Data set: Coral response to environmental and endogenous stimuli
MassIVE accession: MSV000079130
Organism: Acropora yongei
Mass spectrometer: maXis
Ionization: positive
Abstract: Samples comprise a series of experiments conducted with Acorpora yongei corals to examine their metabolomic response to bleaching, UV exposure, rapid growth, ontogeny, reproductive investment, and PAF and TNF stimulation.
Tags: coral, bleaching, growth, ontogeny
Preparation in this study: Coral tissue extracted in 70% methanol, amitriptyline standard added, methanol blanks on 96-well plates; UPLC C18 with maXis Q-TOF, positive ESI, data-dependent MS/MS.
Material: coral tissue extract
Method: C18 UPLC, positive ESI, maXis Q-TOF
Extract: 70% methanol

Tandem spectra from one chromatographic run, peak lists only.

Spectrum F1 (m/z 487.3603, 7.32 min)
487.362   100; 367.193   72; 403.278   29; 353.211   18; 421.747   18; 393.035   16; 272.918   15; 368.203   15
422.385   14; 478.743   12; 157.087   12; 266.061   12; 227.139   12; 160.119   12; 354.830   12; 200.950   11
355.227   11; 395.002   11; 410.881   11; 105.108   10; 303.157   10; 368.110   10

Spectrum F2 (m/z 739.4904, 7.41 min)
381.240   100; 401.261   16; 382.248   14; 383.240   10; 385.232   9; 107.963   7; 365.305   7; 382.030   7
251.082   6; 379.221   6; 284.076   6; 362.916   6; 646.794   6; 580.866   6; 440.932   6; 625.139   5
358.324   5; 402.269   5; 431.017   5; 657.630   5; 294.942   5; 431.327   5

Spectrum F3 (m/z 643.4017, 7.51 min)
341.176   100; 360.185   15; 341.218   14; 283.147   13; 404.903   13; 471.130   13; 271.148   13; 347.191   12
283.120   12; 342.238   12; 581.455   12; 383.848   12; 526.846   12; 267.129   12; 355.222   12; 191.078   11
325.203   11; 342.183   11; 359.198   11; 301.218   11; 345.418   11; 597.399   11

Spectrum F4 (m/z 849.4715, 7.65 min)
849.479   100; 184.072   30; 847.458   25; 847.557   21; 193.167   19; 509.947   16; 398.896   15; 507.793   15
300.198   14; 130.970   14; 581.231   13; 567.329   13; 831.512   13; 107.970   12; 385.211   12; 846.597   12
410.159   12; 828.571   12; 793.519   12; 575.292   11; 809.174   11; 515.265   11

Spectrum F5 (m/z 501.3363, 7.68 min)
357.836   100; 375.895   98; 189.057   97; 181.084   95; 270.897   95; 339.154   94; 458.940   91; 277.136   83
107.968   79; 256.938   79; 206.929   76; 415.175   73; 427.760   71; 173.129   70; 415.331   68; 485.333   68
226.953   67; 353.127   67; 343.227   65; 378.353   64; 327.207   61; 261.156   58

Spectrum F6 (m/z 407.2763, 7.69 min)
407.275   100; 281.172   25; 295.152   19; 184.075   17; 355.167   14; 190.090   14; 141.060   13; 135.111   13
221.058   13; 289.120   13; 323.222   13; 127.109   12; 132.996   12; 282.168   12; 131.059   12; 363.246   12
170.047   12; 390.208   11; 175.114   11; 279.131   10; 313.215   10; 296.156   10

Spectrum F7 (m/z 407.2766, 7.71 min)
407.277   100; 295.153   48; 281.174   31; 184.071   20; 296.153   16; 95.086   12; 124.995   12; 131.084   11
163.010   11; 226.911   11; 91.051   11; 164.942   11; 140.954   10; 215.139   10; 403.984   10; 152.949   10
219.098   10; 298.108   10; 311.200   10; 391.206   10; 282.178   9; 286.038   9

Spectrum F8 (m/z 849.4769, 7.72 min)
849.479   100; 184.073   41; 439.804   21; 407.282   21; 461.326   17; 847.543   17; 200.952   16; 591.406   16
226.953   15; 627.874   15; 847.595   15; 435.184   14; 516.281   14; 846.586   14; 294.942   13; 559.299   13
537.374   12; 381.140   12; 680.438   12; 217.079   11; 357.244   11; 500.843   11

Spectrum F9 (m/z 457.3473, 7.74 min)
457.349   100; 184.072   30; 296.201   25; 151.081   24; 217.070   20; 259.053   19; 107.968   18; 313.206   18
411.299   18; 181.030   17; 310.849   16; 455.165   16; 158.960   16; 161.123   16; 311.186   16; 331.223   16
205.064   16; 324.096   15; 341.870   15; 350.230   15; 233.152   15; 324.891   15

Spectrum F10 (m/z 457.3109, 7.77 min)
457.316   100; 223.096   20; 369.046   19; 195.091   17; 155.090   15; 185.085   14; 364.115   14; 441.287   14
199.027   13; 123.080   12; 289.147   11; 314.025   11; 151.079   10; 409.273   10; 415.180   10; 427.258   10
411.301   10; 212.950   9; 158.988   9; 451.822   8; 398.240   8; 455.302   7

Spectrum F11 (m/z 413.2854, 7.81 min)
413.285   100; 150.128   23; 299.725   15; 368.217   13; 151.123   13; 204.978   12; 123.109   12; 178.990   11
184.071   11; 291.126   11; 212.923   11; 286.921   11; 273.111   10; 107.967   8; 315.176   8; 181.078   7
283.921   7; 367.182   6; 369.183   6; 369.370   4

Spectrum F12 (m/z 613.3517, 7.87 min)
553.329   100; 149.096   61; 319.206   56; 121.102   51; 338.215   48; 235.144   46; 479.252   46; 239.146   43
237.161   42; 161.092   41; 233.117   39; 263.141   39; 223.150   39; 199.149   37; 211.151   37; 226.167   36
554.337   36; 157.098   36; 196.127   35; 210.136   35; 123.040   34; 285.185   34

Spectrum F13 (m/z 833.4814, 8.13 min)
833.479   100; 184.074   24; 831.586   24; 383.919   10; 122.104   10; 158.960   10; 811.253   9; 791.810   9
691.405   8; 662.401   8; 243.074   8; 830.588   8; 288.924   7; 679.354   7; 798.544   7; 294.932   7
803.512   7; 464.284   7; 676.509   7; 171.115   7; 173.078   7; 465.353   7

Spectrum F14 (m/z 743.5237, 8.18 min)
383.254   100; 384.259   55; 385.258   18; 561.471   12; 104.109   11; 370.017   11; 184.074   10; 327.890   10
383.896   10; 679.135   10; 163.148   10; 384.133   10; 266.944   9; 456.142   9; 150.126   9; 431.319   9
436.206   9; 392.857   8; 209.081   8; 277.895   8; 383.443   8; 387.198   8

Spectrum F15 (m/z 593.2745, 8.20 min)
593.274   100; 533.257   14; 346.674   13; 521.139   12; 477.354   11; 294.173   11; 460.137   10; 346.944   10
279.113   10; 301.133   10; 138.062   9; 227.132   9; 591.339   9; 123.118   9; 280.158   9; 478.346   8
282.154   8; 447.904   8; 555.286   8; 495.264   8; 308.911   8; 565.277   7

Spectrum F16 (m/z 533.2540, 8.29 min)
533.254   100; 515.244   61; 516.249   43; 531.391   23; 505.308   10; 515.320   10; 140.145   10; 506.262   10
517.265   10; 128.956   9; 249.147   9; 502.208   9; 507.283   9; 158.963   9; 345.176   9; 477.322   9
471.257   8; 475.215   8; 252.163   8; 254.173   8; 530.309   8; 107.968   8

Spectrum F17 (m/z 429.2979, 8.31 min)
411.287   100; 429.296   53; 138.990   29; 412.293   25; 389.304   24; 228.076   23; 413.293   22; 427.333   20
157.002   19; 333.187   19; 247.068   18; 391.323   17; 237.092   17; 253.073   17; 283.128   17; 287.228   17
184.071   16; 171.003   16; 147.043   15; 149.043   15; 389.335   15; 326.328   14

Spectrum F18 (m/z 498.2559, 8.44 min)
341.174   100; 361.163   88; 226.946   62; 347.145   50; 348.149   44; 313.150   37; 498.252   35; 173.130   35
331.153   31; 158.968   25; 229.188   25; 266.122   25; 275.121   24; 361.658   24; 220.056   24; 202.048   24
227.048   23; 179.075   23; 158.993   22; 171.117   22; 175.142   21; 309.072   21

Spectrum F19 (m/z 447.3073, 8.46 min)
447.305   100; 415.283   44; 261.136   21; 321.252   21; 389.302   21; 429.340   19; 417.294   19; 140.081   19
287.133   18; 445.346   18; 128.951   17; 383.285   17; 335.209   17; 210.225   16; 184.071   15; 312.890   15
141.985   15; 246.930   15; 197.013   14; 304.873   14; 381.302   14; 393.117   14

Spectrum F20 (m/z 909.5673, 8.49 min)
909.572   100; 459.326   22; 650.874   15; 298.097   14; 506.895   14; 820.534   13; 216.926   13; 659.753   12
821.634   12; 648.332   12; 563.017   12; 412.846   11; 554.273   11; 708.821   11; 729.690   11; 405.031   11
892.622   11; 328.917   10; 446.889   10; 354.881   10; 839.811   10; 559.835   10

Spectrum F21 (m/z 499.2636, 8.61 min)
226.950   100; 341.180   43; 315.166   31; 385.239   27; 431.310   26; 211.055   22; 348.660   22; 278.911   20
418.235   19; 129.053   18; 201.167   17; 432.303   17; 317.927   17; 406.861   17; 127.046   17; 111.083   16
370.653   16; 436.335   16; 499.261   16; 259.165   16; 279.039   16; 497.305   15

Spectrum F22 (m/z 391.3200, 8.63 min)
179.143   100; 123.078   19; 391.316   19; 180.144   13; 111.086   11; 195.103   11; 318.155   11; 161.134   11
333.206   10; 263.209   9; 335.273   9; 121.099   9; 331.943   9; 373.325   9; 323.259   9; 359.288   8
264.201   8; 193.159   8; 246.044   8; 261.230   7; 335.225   7; 349.266   7

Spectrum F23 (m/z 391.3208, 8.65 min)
179.142   100; 123.081   48; 335.258   47; 180.147   47; 391.321   28; 147.121   16; 159.119   16; 190.166   15
293.246   15; 163.110   14; 216.177   14; 211.147   14; 368.034   14; 359.291   13; 262.257   13; 163.145   13
221.183   13; 155.145   12; 193.084   12; 261.220   12; 348.229   11; 336.250   11

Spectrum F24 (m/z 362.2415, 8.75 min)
362.241   100; 149.022   25; 174.127   18; 158.962   15; 111.083   14; 181.148   13; 122.069   12; 167.027   11
171.118   11; 150.131   11; 135.116   11; 294.150   10; 150.022   10; 119.095   10; 208.199   10; 240.099   9
179.147   9; 122.985   9; 128.062   8; 249.156   8; 345.183   8; 232.054   8

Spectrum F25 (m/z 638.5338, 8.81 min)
638.539   100; 193.160   20; 151.146   20; 175.146   14; 337.324   14; 382.315   13; 579.387   13; 275.192   12
295.186   12; 298.206   11; 308.248   11; 158.966   11; 95.083   11; 300.906   11; 249.156   11; 267.270   11
369.865   11; 158.121   10; 194.167   10; 579.454   10; 277.150   9; 591.415   9

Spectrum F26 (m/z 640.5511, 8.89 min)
640.550   100; 638.535   28; 226.950   25; 144.102   13; 297.205   13; 561.467   12; 215.104   11; 293.134   11
299.216   11; 426.987   11; 162.140   11; 610.799   11; 295.195   11; 342.254   10; 209.079   10; 267.265   10
325.240   10; 507.327   9; 196.169   9; 294.932   9; 411.233   9; 175.950   9

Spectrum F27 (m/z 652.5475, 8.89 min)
652.549   100; 226.956   39; 309.206   21; 200.951   20; 207.179   19; 226.192   17; 189.177   17; 304.920   17
307.145   16; 109.100   15; 117.036   15; 252.871   15; 163.148   15; 244.977   15; 337.239   15; 151.072   14
310.920   14; 243.946   14; 320.848   14; 447.897   13; 421.347   13; 217.936   13

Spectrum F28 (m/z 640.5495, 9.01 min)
640.551   100; 297.206   26; 249.155   17; 200.956   17; 417.297   14; 267.273   10; 356.275   9; 177.163   7
174.951   7; 298.206   7; 195.177   6; 370.876   6; 409.242   6; 175.043   6; 245.130   6; 283.185   6
97.096   5; 418.293   5; 216.923   5; 250.164   5; 450.880   5; 144.105   5

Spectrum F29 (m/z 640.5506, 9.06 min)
640.551   100; 518.497   27; 226.951   23; 297.205   17; 195.175   16; 267.273   16; 500.486   15; 298.207   14
262.253   11; 417.284   11; 177.166   11; 583.503   11; 178.161   10; 320.890   10; 285.282   9; 216.924   8
281.142   8; 638.535   8; 158.970   8; 284.194   8; 330.295   8; 537.163   8

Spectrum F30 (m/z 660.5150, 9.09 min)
518.492   100; 262.253   81; 519.495   78; 500.480   59; 501.483   25; 263.251   16; 599.466   16; 502.482   16
280.274   14; 598.457   14; 262.295   13; 281.270   13; 283.292   12; 142.021   11; 305.152   11; 231.930   10
165.159   10; 418.296   10; 285.954   10; 147.116   9; 318.264   9; 135.002   9
